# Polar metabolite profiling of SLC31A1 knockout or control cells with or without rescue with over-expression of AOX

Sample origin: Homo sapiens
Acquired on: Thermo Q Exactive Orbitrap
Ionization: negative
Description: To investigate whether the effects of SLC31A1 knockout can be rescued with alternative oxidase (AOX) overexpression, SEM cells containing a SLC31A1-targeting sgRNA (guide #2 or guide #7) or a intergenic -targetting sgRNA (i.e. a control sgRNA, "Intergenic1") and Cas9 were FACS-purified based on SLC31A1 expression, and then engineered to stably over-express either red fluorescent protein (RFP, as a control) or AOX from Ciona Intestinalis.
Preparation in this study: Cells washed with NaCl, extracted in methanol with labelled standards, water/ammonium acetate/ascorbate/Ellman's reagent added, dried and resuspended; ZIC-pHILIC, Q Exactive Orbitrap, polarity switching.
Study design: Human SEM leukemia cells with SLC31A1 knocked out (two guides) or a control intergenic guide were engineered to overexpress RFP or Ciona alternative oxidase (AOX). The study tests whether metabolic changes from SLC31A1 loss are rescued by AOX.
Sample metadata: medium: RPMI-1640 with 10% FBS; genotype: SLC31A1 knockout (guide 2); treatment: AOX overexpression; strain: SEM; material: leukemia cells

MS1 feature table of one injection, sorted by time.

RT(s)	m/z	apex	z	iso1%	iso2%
616	361.023	3.7e5	-	-	-
616	381.049	2.7e5	-	-	-
616	427.054	2.2e5	-	-	-
616	360.027	9.0e4	-	-	-
616	127.004	9.1e5	1	8	-
616	172.025	5.8e5	-	-	-
616	86.025	5.8e5	-	-	-
616	197.996	1.8e5	-	-	-
616	408.087	1.3e5	-	-	-
616	205.035	1.2e5	-	-	-
616	101.061	7.9e4	-	-	-
617	364.005	2.3e5	-	-	-
617	369.032	1.6e5	-	-	-
617	337.090	1.2e5	-	-	-
617	229.012	1.0e5	-	-	-
617	198.004	8.1e4	-	-	-
619	106.023	4.4e5	-	-	-
619	355.016	1.8e5	-	-	-
619	107.024	1.2e5	-	-	-
620	395.028	8.5e5	1	15	4
620	362.006	4.9e5	-	-	-
620	394.032	2.3e5	-	-	-
620	187.025	2.0e5	-	-	-
620	197.995	1.9e5	-	-	-
620	527.069	1.9e5	1	11	-
620	376.021	1.6e5	-	-	-
620	421.063	1.5e5	-	-	-
620	463.074	1.4e5	1	29	-
620	263.944	1.3e5	-	-	-
620	350.038	1.3e5	-	-	-
620	304.992	1.0e5	-	-	-
620	233.030	1.0e5	-	-	-
620	349.041	9.9e4	-	-	-
620	396.972	9.6e4	-	-	-
622	322.045	5.0e5	-	-	-
622	78.959	7.4e5	-	-	-
622	407.084	6.2e5	-	-	-
622	459.078	2.0e5	-	-	-
622	318.016	1.9e5	-	-	-
622	275.022	1.6e5	-	-	-
622	229.977	1.5e5	-	-	-
622	178.008	1.5e5	-	-	-
622	133.019	1.3e5	-	-	-
622	333.028	1.3e5	-	-	-
622	356.063	1.3e5	-	-	-
622	320.015	9.7e4	-	-	-
622	154.996	8.6e4	-	-	-
623	333.060	4.6e5	-	-	-
623	259.023	3.7e5	1	3	-
623	176.936	1.6e5	-	-	-
623	194.947	1.5e5	-	-	-
623	172.958	1.1e5	-	-	-
623	242.055	8.6e4	-	-	-
625	295.068	5.2e5	-	-	-
625	243.062	2.8e5	-	-	-
625	127.004	9.8e5	-	-	-
625	273.073	7.3e5	1	10	-
625	112.988	4.7e5	-	-	-
625	71.014	3.1e5	-	-	-
625	259.046	2.5e5	1	16	-
625	465.090	1.9e5	-	-	-
625	111.020	1.6e5	-	-	-
625	166.015	1.4e5	-	-	-
625	140.035	1.0e5	-	-	-
625	150.002	8.8e4	-	-	-
625	329.052	8.3e4	-	-	-
625	143.035	8.3e4	-	-	-
626	389.073	1.5e5	-	-	-
626	304.039	9.6e4	-	-	-
626	224.981	7.7e4	-	-	-
627	319.012	9.6e5	-	-	-
627	261.949	9.3e5	-	-	-
627	461.058	8.3e5	1	22	13
627	88.988	7.2e5	-	-	-
627	345.058	6.3e5	-	-	-
627	348.026	5.7e5	-	-	-
627	537.054	4.9e5	1	14	-
627	507.044	3.5e5	1	14	-
627	279.036	2.2e5	-	-	-
627	321.028	2.1e5	-	-	-
627	257.031	1.8e5	-	-	-
627	536.058	1.7e5	-	-	-
627	213.041	1.6e5	-	-	-
627	357.970	1.6e5	1	23	-
627	305.033	1.3e5	-	-	-
627	247.027	1.3e5	-	-	-
627	493.064	1.3e5	-	-	-
627	365.017	1.2e5	-	-	-
627	451.054	1.2e5	-	-	-
627	279.073	1.1e5	-	-	-
627	159.030	1.1e5	-	-	-
627	539.069	1.1e5	-	-	-
627	116.007	1.1e5	-	-	-
627	365.054	1.1e5	-	-	-
627	506.048	1.0e5	-	-	-
627	107.999	1.0e5	-	-	-
627	521.059	9.7e4	-	-	-
627	549.987	9.2e4	-	-	-
627	108.992	8.8e4	-	-	-
627	271.046	8.8e4	-	-	-
627	199.025	8.5e4	-	-	-
627	185.987	8.1e4	-	-	-
627	509.060	8.0e4	-	-	-
627	491.048	7.6e4	-	-	-
627	241.036	7.5e4	-	-	-
627	277.036	7.5e4	-	-	-
628	380.065	7.7e5	1	18	5
628	303.036	7.7e5	-	-	-
628	136.033	6.8e5	-	-	-
628	391.033	2.4e5	-	-	-
628	379.069	1.9e5	-	-	-
628	197.996	1.8e5	-	-	-
628	290.100	1.5e5	-	-	-
628	481.065	1.4e5	1	27	-
628	347.003	1.3e5	-	-	-
628	200.998	1.1e5	-	-	-
628	174.947	1.0e5	-	-	-
628	221.061	8.5e4	-	-	-
629	579.103	1.7e5	1	24	-
629	395.064	9.4e4	-	-	-
630	168.991	9.9e5	-	-	-
630	161.046	8.2e5	-	-	-
630	391.089	3.1e5	-	-	-
630	100.040	3.1e5	-	-	-
630	521.115	1.9e5	-	-	-
630	326.974	1.6e5	-	-	-
630	171.139	1.4e5	-	-	-
630	239.077	1.3e5	-	-	-
630	324.066	1.2e5	-	-	-
630	145.051	1.0e5	-	-	-
630	237.025	9.2e4	-	-	-
631	328.938	7.6e4	-	-	-
631	392.016	1.3e6	-	-	-
631	125.024	2.4e5	-	-	-
631	249.062	1.8e5	-	-	-
631	130.051	1.5e5	-	-	-
631	599.111	9.2e4	-	-	-
631	198.004	8.8e4	-	-	-
633	135.023	9.2e5	-	-	-
633	71.014	3.5e5	-	-	-
633	149.009	1.6e5	-	-	-
633	156.001	1.1e5	-	-	-
633	357.047	9.3e4	-	-	-
633	84.009	8.9e4	-	-	-
634	377.014	7.9e5	-	-	-
634	88.988	1.2e6	-	-	-
634	134.988	4.0e5	-	-	-
634	338.073	2.0e5	-	-	-
634	266.088	1.5e5	-	-	-
634	417.042	9.3e4	-	-	-
634	467.046	8.2e4	-	-	-
634	284.042	7.7e4	-	-	-
635	422.964	2.6e5	-	-	-
636	261.025	7.6e5	1	13	-
636	247.046	5.1e5	1	13	-
636	157.012	3.9e5	-	-	-
636	135.044	1.9e5	-	-	-
636	207.094	1.4e5	-	-	-
636	378.017	1.2e5	-	-	-
636	511.075	1.2e5	-	-	-
636	272.041	1.1e5	-	-	-
636	445.054	1.0e5	-	-	-
636	228.984	9.5e4	-	-	-
636	206.933	9.5e4	-	-	-
636	262.057	9.3e4	-	-	-
636	101.004	8.0e4	-	-	-
636	439.074	7.5e4	-	-	-
637	437.019	1.3e6	1	15	4
637	456.993	9.2e5	1	16	19
637	279.053	5.2e5	1	11	-
637	438.982	2.5e5	1	19	-
637	291.036	2.3e5	-	-	-
637	452.993	1.9e5	1	26	-
637	647.007	1.7e5	1	17	11
637	197.009	1.6e5	-	-	-
637	74.001	1.5e5	-	-	-
637	105.757	1.4e5	-	-	-
637	423.255	1.2e5	-	-	-
637	154.995	1.2e5	-	-	-
637	531.084	1.1e5	-	-	-
637	403.053	8.3e4	-	-	-
637	536.960	8.1e4	-	-	-
637	261.966	7.7e4	-	-	-
639	217.036	1.5e6	-	-	-
639	332.063	9.4e5	1	13	-
639	307.048	5.3e5	-	-	-
639	273.025	3.4e5	-	-	-
639	289.033	3.2e5	-	-	-
639	71.014	3.1e5	-	-	-
639	72.993	2.9e5	-	-	-
639	350.042	2.8e5	-	-	-
639	467.085	2.6e5	1	10	-
639	135.020	2.1e5	-	-	-
639	534.968	1.9e5	-	-	-
639	195.051	1.8e5	-	-	-
639	135.986	1.5e5	-	-	-
639	182.997	1.4e5	-	-	-
639	140.035	1.2e5	-	-	-
639	274.057	1.2e5	-	-	-
639	290.008	1.0e5	-	-	-
639	86.001	9.8e4	-	-	-
639	623.095	7.7e4	-	-	-
639	315.036	7.5e4	-	-	-
640	228.997	5.7e5	-	-	-
640	422.977	2.4e5	-	-	-
640	99.009	8.0e5	-	-	-
640	135.071	7.5e5	-	-	-
640	209.019	7.5e5	-	-	-
640	365.085	5.6e5	-	-	-
640	416.041	3.4e5	-	-	-
640	89.006	1.5e5	-	-	-
640	368.009	1.2e5	-	-	-
640	145.051	1.0e5	-	-	-
640	242.176	9.2e4	-	-	-
640	573.106	7.8e4	-	-	-
642	88.988	1.5e6	-	-	-
642	351.038	7.9e5	-	-	-
642	135.074	3.4e5	-	-	-
642	207.026	3.0e5	-	-	-
642	497.056	2.0e5	-	-	-
642	306.052	1.7e5	-	-	-
642	445.062	1.5e5	-	-	-
642	218.039	1.3e5	-	-	-
642	206.936	1.3e5	-	-	-
642	593.074	1.1e5	-	-	-
642	308.052	8.2e4	-	-	-
642	349.042	7.6e4	-	-	-
643	378.037	8.5e5	-	-	-
643	423.082	2.3e5	-	-	-
643	571.091	1.6e5	1	20	-
643	135.034	1.1e6	-	-	-
643	311.062	9.1e5	-	-	-
643	112.988	4.0e5	-	-	-
643	364.042	3.2e5	-	-	-
643	527.068	1.6e5	-	-	-
643	208.047	1.1e5	-	-	-
643	263.058	1.1e5	-	-	-
643	519.100	8.5e4	-	-	-
643	233.011	7.7e4	-	-	-
644	423.252	8.1e4	-	-	-
645	134.987	5.0e5	-	-	-
645	317.052	1.6e5	-	-	-
645	310.989	1.2e5	-	-	-
645	118.030	1.0e5	-	-	-
645	127.999	9.7e4	-	-	-
645	112.004	8.5e4	-	-	-
645	289.057	8.3e4	-	-	-
646	282.020	2.2e5	2	23	-
646	362.042	5.1e5	-	-	-
646	566.052	4.3e5	1	35	-
646	505.989	4.1e5	-	-	-
646	372.004	1.4e5	-	-	-
646	263.475	1.3e5	-	-	-
646	312.066	1.2e5	-	-	-
646	439.091	1.2e5	-	-	-
646	154.996	9.3e4	-	-	-
646	366.088	9.2e4	-	-	-
646	213.007	8.3e4	-	-	-
647	317.016	2.4e5	-	-	-
648	135.025	9.3e5	-	-	-
648	291.084	5.3e5	1	9	-
648	176.020	1.6e5	-	-	-
648	104.035	1.4e5	-	-	-
648	106.023	1.3e5	-	-	-
648	185.009	1.3e5	-	-	-
648	199.171	1.2e5	-	-	-
648	353.009	9.1e4	-	-	-
648	348.058	8.7e4	-	-	-
649	135.025	8.6e5	-	-	-
649	578.961	2.0e5	-	-	-
649	170.994	1.3e5	-	-	-
649	189.021	1.1e5	-	-	-
649	120.999	1.0e5	-	-	-
649	333.058	8.8e4	-	-	-
651	461.058	5.0e5	1	28	-
651	78.959	3.2e5	-	-	-
651	323.029	2.1e5	-	-	-
651	543.095	1.4e5	-	-	-
651	134.047	1.3e5	-	-	-
651	355.052	1.2e5	-	-	-
651	190.036	1.2e5	-	-	-
651	87.045	9.0e4	-	-	-
651	142.015	8.9e4	-	-	-
651	151.051	8.6e4	-	-	-
651	359.990	8.6e4	-	-	-
651	424.055	7.7e4	-	-	-
652	527.958	1.4e5	1	40	26
652	99.009	8.5e5	-	-	-
652	87.009	6.5e5	-	-	-
652	108.004	3.4e5	-	-	-
652	254.991	3.2e5	-	-	-
652	135.038	2.1e5	-	-	-
652	424.964	1.4e5	1	16	-
652	171.103	9.0e4	-	-	-
652	189.052	7.7e4	-	-	-
654	88.988	1.5e6	-	-	-
654	362.052	1.0e6	1	12	-
654	335.074	9.8e5	1	14	-
654	309.047	9.4e5	-	-	-
654	134.988	3.4e5	-	-	-
654	391.033	2.7e5	-	-	-
654	381.048	1.6e5	-	-	-
654	249.025	1.6e5	-	-	-
654	633.001	1.2e5	-	-	-
654	172.958	1.1e5	-	-	-
654	390.037	1.1e5	-	-	-
654	352.042	9.8e4	-	-	-
654	197.913	9.5e4	-	-	-
655	241.012	3.7e5	-	-	-
655	281.052	3.1e5	1	15	-
655	197.996	2.5e5	-	-	-
655	365.073	1.6e5	-	-	-
655	132.030	1.3e5	-	-	-
655	329.052	1.2e5	-	-	-
655	289.116	1.2e5	-	-	-
655	154.995	9.7e4	-	-	-
655	201.052	8.9e4	-	-	-
657	128.035	9.6e5	-	-	-
657	299.041	3.3e5	-	-	-
657	431.084	2.3e5	-	-	-
657	357.047	1.8e5	1	34	-
657	570.074	1.8e5	-	-	-
657	154.004	1.7e5	-	-	-
657	310.050	1.4e5	-	-	-
657	154.047	8.8e4	-	-	-
657	168.984	7.6e4	-	-	-
658	263.041	2.5e5	-	-	-
658	319.044	2.5e5	-	-	-
658	417.068	1.5e5	1	29	-
658	179.020	1.1e5	-	-	-
658	539.070	1.0e5	-	-	-
658	145.051	1.0e5	-	-	-
658	404.028	9.7e4	-	-	-
658	153.946	8.5e4	-	-	-
660	451.073	7.6e5	1	18	-
660	505.084	1.9e5	1	45	-
660	539.125	1.1e5	-	-	-
660	134.986	1.1e5	-	-	-
660	135.041	8.5e4	-	-	-
660	177.041	7.8e4	-	-	-
661	479.105	1.9e5	-	-	-
661	154.996	1.5e5	-	-	-
661	221.030	1.3e5	-	-	-
661	198.061	1.1e5	-	-	-
661	201.041	1.0e5	-	-	-
663	105.019	1.5e6	-	-	-
663	112.988	4.2e5	-	-	-
663	303.084	3.0e5	-	-	-
663	245.030	2.5e5	-	-	-
663	161.036	1.0e5	-	-	-
663	159.030	8.6e4	-	-	-
663	257.031	8.4e4	-	-	-
664	99.009	7.9e5	-	-	-
664	135.025	3.9e5	-	-	-
664	72.993	3.0e5	-	-	-
664	557.082	2.0e5	-	-	-
664	135.046	1.1e5	-	-	-
664	280.961	8.7e4	-	-	-
664	161.026	8.1e4	-	-	-
664	205.035	7.5e4	-	-	-
666	334.011	1.5e6	-	-	-
666	368.978	1.6e5	-	-	-
666	245.994	1.1e5	-	-	-
666	87.009	5.5e5	-	-	-
666	246.990	5.5e5	1	13	-
666	263.022	3.8e5	-	-	-
666	197.997	2.3e5	-	-	-
666	291.017	2.3e5	-	-	-
666	71.014	2.2e5	-	-	-
666	235.046	2.0e5	-	-	-
666	365.018	1.5e5	1	11	-
666	206.031	1.5e5	-	-	-
666	285.073	1.5e5	-	-	-
666	201.004	9.7e4	-	-	-
666	166.054	9.0e4	-	-	-
666	319.068	7.6e4	-	-	-
667	435.115	8.0e4	1	25	-
667	149.009	7.8e5	-	-	-
667	184.986	3.9e5	-	-	-
667	119.035	1.2e5	-	-	-
669	106.996	1.4e6	-	-	-
669	343.031	4.1e5	-	-	-
669	197.996	2.5e5	-	-	-
669	422.038	1.6e5	-	-	-
669	197.913	1.2e5	-	-	-
669	610.037	1.1e5	-	-	-
669	224.981	7.6e4	-	-	-
671	146.018	1.3e5	-	-	-
671	174.041	1.0e5	-	-	-
671	121.041	9.7e4	-	-	-
671	129.056	9.4e4	-	-	-
672	322.046	7.9e4	-	-	-
672	112.988	4.3e5	-	-	-
672	135.025	3.4e5	-	-	-
672	265.057	3.4e5	-	-	-
672	154.003	1.9e5	-	-	-
672	127.999	1.9e5	-	-	-
672	477.070	1.8e5	-	-	-
672	78.959	1.6e5	-	-	-
672	168.981	1.6e5	-	-	-
